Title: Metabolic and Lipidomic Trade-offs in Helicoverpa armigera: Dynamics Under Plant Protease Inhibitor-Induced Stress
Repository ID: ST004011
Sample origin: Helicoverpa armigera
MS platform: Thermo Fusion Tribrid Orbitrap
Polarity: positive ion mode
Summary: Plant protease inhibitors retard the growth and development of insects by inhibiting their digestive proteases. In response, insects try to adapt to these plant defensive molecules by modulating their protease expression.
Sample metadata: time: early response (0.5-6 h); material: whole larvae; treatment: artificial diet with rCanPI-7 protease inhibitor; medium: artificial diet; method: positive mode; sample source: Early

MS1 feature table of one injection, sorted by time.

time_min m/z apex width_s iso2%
7.53 953.5758 4.5e4 11 -
7.56 820.5486 1.5e5 24 -
7.56 684.5423 1.2e5 53 -
7.56 533.3817 9.8e4 15 -
7.56 566.8892 8.0e4 20 -
7.56 549.4164 7.9e4 13 -
7.56 854.5530 7.4e4 18 -
7.56 395.3884 7.1e4 20 -
7.56 675.4808 6.6e4 20 -
7.56 653.5102 5.4e4 26 -
7.59 792.5766 3.4e5 15 13
7.59 590.5148 3.4e5 13 9
7.59 788.5448 2.4e5 17 -
7.59 727.5251 2.4e5 11 -
7.59 699.5527 1.0e5 15 -
7.59 1022.6783 7.6e4 13 -
7.59 527.4033 6.5e4 9 -
7.59 559.4727 5.6e4 13 -
7.59 675.5183 5.2e4 18 -
7.62 615.4603 5.4e5 17 -
7.62 663.5333 8.5e4 7 -
7.62 470.4207 7.9e4 13 -
7.62 665.4975 7.2e4 11 -
7.62 637.4425 5.3e4 13 -
7.62 634.8768 5.2e4 17 -
7.62 810.5273 4.9e4 17 -
7.62 964.6499 4.6e4 27 -
7.62 663.4812 4.5e4 29 -
7.65 840.5738 5.2e5 7 -
7.65 947.5033 3.2e5 63 -
7.65 969.4853 2.7e5 11 18
7.65 955.5918 2.6e5 9 -
7.65 950.6363 2.1e5 9 26
7.65 505.3900 7.1e4 7 -
7.65 1059.4545 6.2e4 9 -
7.65 611.4288 5.3e4 24 -
7.65 508.4726 4.5e4 11 -
7.68 440.4464 1.8e5 16 -
7.68 436.3417 7.4e4 18 -
7.71 413.2664 1.2e6 37 3
7.71 353.3414 2.6e5 13 -
7.71 429.2404 9.7e4 42 -
7.71 375.3235 4.4e4 13 -
7.74 546.3463 9.7e5 13 5
7.74 539.3145 9.1e5 22 5
7.74 494.3608 4.3e5 13 -
7.74 675.2897 2.6e5 27 -
7.74 725.5685 2.1e5 15 15
7.74 279.1591 1.8e5 18 -
7.74 756.5634 1.4e5 18 -
7.74 597.2734 1.1e5 29 37
7.74 580.3412 6.9e4 20 -
7.74 337.2738 6.2e4 27 -
7.74 628.4213 5.8e4 13 -
7.74 573.2837 5.1e4 16 -
7.74 1055.6400 5.1e4 11 -
7.74 733.2485 4.8e4 26 -
7.77 942.5476 7.3e5 27 15
7.77 607.3022 3.8e5 27 7
7.77 397.3830 2.4e5 15 -
7.77 295.2631 1.9e5 16 -
7.77 263.2369 1.5e5 16 -
7.77 776.5450 1.3e5 18 -
7.77 743.2774 1.3e5 31 -
7.77 563.3729 1.2e5 13 -
7.77 312.2897 9.3e4 16 -
7.77 707.5471 8.0e4 35 -
7.77 665.2609 7.3e4 27 -
7.77 490.4256 5.5e4 88 -
7.77 551.3018 5.4e4 15 -
7.77 512.3952 4.3e4 18 -
7.80 687.5313 6.1e5 16 9
7.80 772.5138 8.3e4 26 -
7.80 530.3514 5.7e4 9 -
7.83 496.3764 2.8e5 15 -
7.83 907.5111 1.4e5 33 17
7.83 879.2523 4.5e4 31 -
7.86 371.3156 9.4e5 15 3
7.86 814.5600 8.6e5 22 -
7.86 448.3787 3.1e5 15 -
7.86 616.5305 1.7e5 16 -
7.86 453.3342 9.5e4 15 -
7.86 259.1904 6.9e4 13 -
7.86 326.3418 6.5e4 15 -
7.89 393.2976 4.2e5 26 -
7.89 470.4570 3.2e5 24 -
7.89 780.5546 2.2e5 27 -
7.89 681.5422 1.2e5 15 -
7.89 661.5162 1.1e5 24 -
7.92 792.5760 6.6e5 15 12
7.92 950.6362 5.4e5 11 22
7.92 955.5916 3.8e5 13 21
7.92 828.4820 2.2e5 18 15
7.92 818.5321 2.0e5 18 -
7.92 738.5076 1.8e5 26 -
7.92 966.6314 9.7e4 13 -
7.92 750.5291 6.4e4 13 -
7.92 971.5903 5.0e4 20 -
7.95 567.3807 5.5e5 13 -
7.95 754.5028 2.5e5 26 -
7.95 545.3987 1.9e5 11 -
7.95 971.5633 8.8e4 15 31
7.95 415.3353 5.6e4 13 -
7.95 354.3367 4.3e4 18 -
7.98 368.4252 2.8e5 20 -
7.98 820.5479 2.3e5 26 -
7.98 811.2649 7.7e4 33 -
7.98 659.5002 7.2e4 24 -
8.01 571.4147 4.7e4 9 -
8.04 437.3240 1.6e5 16 -
8.04 593.3965 1.1e5 13 -
8.04 579.4997 6.2e4 15 -
8.04 633.4847 5.8e4 18 -
8.04 316.3211 4.8e4 13 -
8.04 957.5712 4.8e4 13 -
8.08 770.5343 9.5e4 22 -
8.08 541.3530 7.6e4 15 -
8.11 529.5025 6.2e5 20 -
8.11 762.4950 9.3e4 11 -
8.11 370.3681 5.4e4 13 -
8.11 728.4874 4.4e4 13 -
8.14 522.4156 7.6e4 26 -
8.14 653.5100 5.7e4 15 -
8.20 379.3572 1.6e5 20 -
8.20 442.3529 1.3e5 17 -
8.20 471.3837 1.3e5 21 -
8.20 476.3738 1.2e5 18 -
8.20 645.4974 9.3e4 21 -
8.20 668.5107 5.8e4 68 -
8.20 779.5617 5.4e4 28 -
8.23 507.3661 7.5e4 17 -
8.23 612.5099 6.8e4 15 -
8.23 401.3393 5.9e4 19 -
8.26 454.3317 1.1e5 13 -
8.29 340.3574 2.0e5 19 -
8.32 1011.6174 1.9e5 13 -
8.32 454.4982 1.4e5 13 -
8.32 1197.6687 7.3e4 15 -
8.32 1027.5915 5.3e4 10 -
8.32 624.8477 4.9e4 24 -
8.35 679.5261 9.5e5 19 -
8.35 568.4279 4.6e5 8 -
8.35 489.3934 3.0e5 13 -
8.35 367.3571 2.8e5 13 -
8.35 1006.6623 2.5e5 19 33
8.35 506.4210 2.4e5 15 -
8.35 454.4619 2.0e5 15 -
8.35 511.3763 1.8e5 10 -
8.35 430.9141 1.8e5 106 -
8.35 551.4253 1.4e5 15 -
8.35 732.5629 1.2e5 15 -
8.35 511.3276 1.2e5 28 -
8.35 389.3390 1.1e5 10 -
8.35 226.9516 1.1e5 32 -
8.35 599.3806 9.3e4 28 -
8.35 685.5158 9.2e4 19 -
8.35 533.8423 8.7e4 15 -
8.35 465.1435 7.8e4 19 -
8.35 347.3156 7.7e4 34 -
8.35 702.8645 7.0e4 22 -
8.35 533.4315 6.7e4 10 -
8.35 555.8560 6.5e4 10 -
8.35 352.8976 6.4e4 28 -
8.35 472.3869 6.2e4 19 -
8.35 709.5634 6.1e4 10 -
8.35 473.3182 5.5e4 10 -
8.35 582.5460 4.5e4 32 -
8.38 485.4413 1.7e5 17 -
8.38 566.8892 1.1e5 32 -
8.38 420.8851 9.7e4 56 -
8.38 687.4605 7.8e4 17 -
8.38 556.8600 6.7e4 26 -
8.38 828.8109 4.7e4 13 -
8.42 362.9264 1.0e5 107 -
8.42 489.8164 5.4e4 106 -
8.45 671.4866 8.1e5 26 -
8.45 484.4997 3.1e5 17 -
8.45 818.5313 2.9e5 9 -
8.45 460.4154 2.7e5 13 -
8.45 637.5158 1.9e5 9 -
8.45 638.5356 1.8e5 9 -
8.45 504.4042 1.3e5 17 -
8.45 485.3622 1.2e5 7 -
8.45 693.5421 8.4e4 10 -
8.45 543.4027 8.1e4 7 -
8.45 425.3779 7.9e4 15 -
8.45 733.5667 6.9e4 15 -
8.45 621.4708 6.3e4 21 -
8.45 682.5259 6.0e4 15 -
8.45 525.3558 5.3e4 20 -
8.45 587.4705 4.7e4 11 -
8.45 462.3946 4.4e4 9 -
8.48 591.4601 1.1e6 9 -
8.48 484.4568 8.9e5 13 -
8.48 608.4889 8.4e5 11 -
8.48 637.4419 7.8e5 7 -
8.48 763.5339 7.5e5 7 -
8.48 484.4524 7.2e5 17 -
8.48 745.5234 6.5e5 7 -
8.48 613.4439 6.2e5 9 -
